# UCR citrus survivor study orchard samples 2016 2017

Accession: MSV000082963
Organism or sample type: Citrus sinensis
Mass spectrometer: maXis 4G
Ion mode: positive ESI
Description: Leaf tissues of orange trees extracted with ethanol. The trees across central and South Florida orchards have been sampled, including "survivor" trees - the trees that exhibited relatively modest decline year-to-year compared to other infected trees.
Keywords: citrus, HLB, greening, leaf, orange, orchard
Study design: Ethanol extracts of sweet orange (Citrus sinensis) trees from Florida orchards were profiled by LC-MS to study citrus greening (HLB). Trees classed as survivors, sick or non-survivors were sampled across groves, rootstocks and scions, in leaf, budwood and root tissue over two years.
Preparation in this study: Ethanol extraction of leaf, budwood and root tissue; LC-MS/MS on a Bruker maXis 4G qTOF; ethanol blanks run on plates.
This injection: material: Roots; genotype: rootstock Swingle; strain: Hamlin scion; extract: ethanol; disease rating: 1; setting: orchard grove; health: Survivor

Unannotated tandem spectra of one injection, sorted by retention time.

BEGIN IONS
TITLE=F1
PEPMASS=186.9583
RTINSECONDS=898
88.9513 195
90.9489 99
114.9733 200
117.9783 218
118.9423 177
119.9778 105
123.9437 136
134.9584 157
135.9462 122
145.9275 122
146.9654 334
153.9576 131
154.9633 209
159.9690 261
163.9423 128
164.9733 131
166.9621 177
181.9502 999
END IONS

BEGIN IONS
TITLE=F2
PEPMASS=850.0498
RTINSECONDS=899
170.9955 115
227.9324 108
267.0182 204
411.9488 196
431.9448 173
451.9564 100
523.9822 123
563.9602 215
661.6269 100
675.9822 534
689.5873 146
750.0222 108
776.3699 127
793.5873 131
807.9977 999
809.0141 188
823.4857 115
850.0516 373
END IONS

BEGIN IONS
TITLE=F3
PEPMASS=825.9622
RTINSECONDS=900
245.8843 44
263.9066 119
335.9059 44
337.8989 44
357.9073 52
358.8838 43
447.9116 66
449.9135 42
457.9661 41
467.9214 43
469.9283 101
561.9197 48
579.9327 42
581.9276 113
583.9219 49
693.9467 111
822.0041 59
825.9689 999
END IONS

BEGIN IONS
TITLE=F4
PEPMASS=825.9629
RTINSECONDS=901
245.8920 37
263.9014 123
265.9027 47
337.9030 99
355.9113 58
449.9099 41
469.9177 70
470.9046 47
471.9129 34
561.9203 34
563.9340 34
581.9270 136
583.9233 60
693.9487 125
695.9444 38
711.9648 34
822.0045 47
825.9648 999
END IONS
